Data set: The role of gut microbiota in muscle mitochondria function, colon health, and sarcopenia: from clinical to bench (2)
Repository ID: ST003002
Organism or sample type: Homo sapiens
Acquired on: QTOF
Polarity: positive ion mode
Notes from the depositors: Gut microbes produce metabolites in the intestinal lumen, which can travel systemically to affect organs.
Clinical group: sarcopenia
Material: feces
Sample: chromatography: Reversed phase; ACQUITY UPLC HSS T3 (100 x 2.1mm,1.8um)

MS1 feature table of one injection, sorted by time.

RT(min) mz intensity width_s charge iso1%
10.43 538.386 6.4e2 9 - -
10.44 600.416 8.6e2 9 - -
10.45 321.279 9.3e2 4 - -
10.46 361.272 5.8e2 4 - -
10.46 223.206 4.4e2 4 - -
10.47 537.248 3.4e2 2 - -
10.47 601.419 3.3e2 8 - -
10.48 501.355 4.5e2 12 - -
10.48 229.141 2.8e2 10 - -
10.49 319.224 3.1e2 4 - -
10.49 281.247 2.7e2 6 - -
10.50 485.360 3.9e2 12 - -
10.50 279.232 3.8e2 10 - -
10.50 444.354 3.3e2 2 - -
10.50 570.916 3.0e2 8 - -
10.51 533.254 4.9e2 4 - -
10.51 295.227 3.0e2 7 - -
10.52 455.314 4.1e2 13 - -
10.52 333.204 3.3e2 5 - -
10.52 567.257 3.0e2 2 - -
10.53 746.561 4.4e2 8 - -
10.53 703.537 3.4e2 7 - -
10.53 597.448 3.2e2 3 - -
10.54 377.266 4.9e2 3 - -
10.54 433.331 4.2e2 5 - -
10.54 429.318 3.3e2 3 - -
10.55 336.326 4.9e2 6 - -
10.55 429.335 3.9e2 4 - -
10.56 427.303 4.1e2 4 - -
10.57 702.535 8.3e2 9 - -
10.59 309.242 5.0e2 7 - -
10.61 418.286 8.5e2 3 - -
10.61 663.460 5.0e2 12 - -
10.61 205.123 3.6e2 4 - -
10.62 352.321 6.9e2 4 - -
10.63 374.303 6.1e2 5 - -
10.63 606.282 7.0e2 6 - -
10.66 326.306 7.9e2 4 - -
10.66 163.133 3.5e2 10 - -
10.66 617.418 3.2e2 4 - -
10.68 528.436 3.3e2 5 - -
10.69 228.129 3.0e2 3 - -
10.70 327.201 2.7e2 5 - -
10.71 602.433 5.8e2 4 - -
10.71 195.123 5.4e2 15 - -
10.72 660.292 6.1e2 21 - -
10.73 355.282 6.6e2 9 - -
10.73 488.363 5.8e2 9 - -
10.73 461.362 3.3e2 5 - -
10.73 485.358 2.8e2 2 - -
10.74 283.175 3.6e2 9 - -
10.74 561.372 3.3e2 7 - -
10.76 239.149 5.1e2 13 - -
10.76 151.096 4.4e2 13 - -
10.77 89.060 4.5e2 13 - -
10.78 317.247 9.1e2 4 - -
10.78 459.346 4.6e2 43 - -
10.78 377.325 5.6e2 10 - -
10.78 425.339 3.1e2 3 - -
10.79 350.326 8.5e2 9 - -
10.82 429.329 2.8e2 3 - -
10.85 379.284 4.1e2 3 - -
10.87 702.534 2.5e2 4 - -
10.88 617.417 3.1e2 4 - -
10.88 181.123 6.2e2 3 - -
10.88 615.402 4.4e2 3 - -
10.88 616.409 4.1e2 5 - -
10.89 362.342 4.6e2 7 - -
10.90 89.060 2.8e2 3 - -
10.92 618.425 4.4e2 6 - -
10.94 548.299 8.0e2 3 - -
10.95 571.461 3.4e2 7 - -
10.95 428.364 3.2e2 7 - -
10.96 311.258 5.4e2 6 - -
10.96 279.232 4.0e2 11 - -
10.96 333.240 3.6e2 2 - -
10.97 158.964 3.5e2 22 - -
10.97 107.967 3.1e2 6 - -
10.98 529.889 3.6e2 12 - -
10.99 659.286 6.8e2 2 - -
11.01 383.279 5.4e2 2 - -
11.01 575.466 4.4e2 11 - -
11.01 485.359 4.1e2 14 - -
11.01 557.454 3.2e2 6 - -
11.02 598.452 3.0e2 6 - -
11.03 435.289 9.0e2 4 - -
11.04 548.241 7.7e2 3 - -
11.04 617.415 3.4e2 4 - -
11.05 597.447 8.0e2 11 - -
11.05 549.247 6.1e2 3 - -
11.05 353.266 3.8e2 2 - -
11.05 615.403 3.7e2 4 - -
11.07 305.284 6.5e2 2 - -
11.07 616.410 4.8e2 6 - -
11.07 394.332 4.3e2 5 - -
11.07 459.346 3.7e2 10 - -
11.09 409.310 2.5e2 5 - -
11.10 303.268 5.2e2 7 - -
11.10 629.501 3.4e2 10 - -
11.10 527.434 3.1e2 6 - -
